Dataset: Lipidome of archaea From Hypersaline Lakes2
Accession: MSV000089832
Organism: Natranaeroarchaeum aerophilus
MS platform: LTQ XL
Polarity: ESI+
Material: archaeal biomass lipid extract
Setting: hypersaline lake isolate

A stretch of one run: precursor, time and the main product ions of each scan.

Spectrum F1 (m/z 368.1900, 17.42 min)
ion 351.089: 100
ion 350.150: 83
ion 333.167: 74
ion 315.173: 21
ion 111.103: 16
ion 97.016: 12
ion 235.142: 9
ion 125.111: 8
ion 221.124: 8
ion 179.059: 7
ion 249.085: 7
ion 207.164: 6
ion 163.084: 6
ion 165.167: 6
ion 193.130: 6
ion 189.164: 6
ion 203.150: 6
ion 263.149: 5

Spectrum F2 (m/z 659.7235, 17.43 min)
ion 277.014: 100
ion 406.132: 77
ion 641.138: 44
ion 642.151: 18
ion 459.111: 7
ion 643.113: 5

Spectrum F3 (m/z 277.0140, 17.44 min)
ion 217.010: 100
ion 198.909: 11
ion 258.943: 10
ion 275.112: 5

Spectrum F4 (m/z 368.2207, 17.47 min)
ion 351.045: 100
ion 333.148: 94
ion 350.148: 86
ion 315.171: 24
ion 97.032: 19
ion 111.104: 14
ion 249.135: 12
ion 125.021: 11
ion 235.129: 11
ion 193.108: 10
ion 207.177: 9
ion 263.130: 9
ion 221.216: 9
ion 139.025: 7
ion 203.123: 7
ion 189.114: 7
ion 165.146: 7
ion 179.154: 6

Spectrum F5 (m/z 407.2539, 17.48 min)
ion 360.126: 100
ion 361.166: 26

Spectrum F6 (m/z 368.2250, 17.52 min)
ion 351.208: 100
ion 333.178: 92
ion 350.225: 88
ion 315.261: 35
ion 97.077: 16
ion 111.082: 15
ion 235.168: 12
ion 207.103: 12
ion 221.143: 10
ion 249.144: 9
ion 263.085: 8
ion 125.116: 8
ion 179.034: 7
ion 192.982: 7
ion 237.190: 7
ion 139.096: 6
ion 135.087: 6
ion 165.024: 6

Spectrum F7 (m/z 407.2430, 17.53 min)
ion 360.146: 100
ion 361.148: 29

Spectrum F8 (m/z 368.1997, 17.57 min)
ion 351.237: 100
ion 333.187: 91
ion 350.191: 87
ion 315.144: 26
ion 235.147: 11
ion 207.109: 11
ion 249.114: 11
ion 192.979: 11
ion 111.129: 10
ion 221.143: 9
ion 125.064: 8
ion 263.072: 7
ion 251.114: 7
ion 179.027: 7
ion 165.047: 6
ion 277.148: 6
ion 366.178: 6
ion 255.083: 6

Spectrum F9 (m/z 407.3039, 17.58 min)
ion 360.163: 100
ion 361.114: 29
ion 362.227: 4

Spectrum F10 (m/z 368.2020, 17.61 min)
ion 351.090: 100
ion 333.133: 94
ion 350.134: 90
ion 315.110: 26
ion 97.010: 19
ion 111.129: 15
ion 249.070: 14
ion 221.119: 11
ion 366.299: 10
ion 179.211: 10
ion 193.180: 9
ion 207.087: 8
ion 125.120: 8
ion 235.168: 8
ion 189.184: 7
ion 263.109: 5
ion 175.175: 5
ion 237.194: 5

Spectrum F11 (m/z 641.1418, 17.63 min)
ion 459.095: 100
ion 177.098: 37
ion 315.097: 36
ion 265.037: 36
ion 220.934: 30
ion 271.086: 29
ion 553.103: 29
ion 133.008: 28
ion 308.969: 28
ion 353.055: 24
ion 597.177: 24
ion 460.131: 22
ion 397.025: 15
ion 415.049: 11
ion 554.190: 10
ion 598.202: 10
ion 371.127: 9
ion 509.116: 9

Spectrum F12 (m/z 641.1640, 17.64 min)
ion 459.082: 100
ion 315.005: 44
ion 271.028: 35
ion 553.157: 32
ion 177.062: 32
ion 309.085: 30
ion 264.959: 29
ion 221.016: 29
ion 597.182: 29
ion 133.013: 23
ion 353.046: 22
ion 460.051: 16
ion 441.028: 10
ion 396.948: 9
ion 554.205: 9
ion 371.154: 9
ion 622.947: 9
ion 415.088: 8
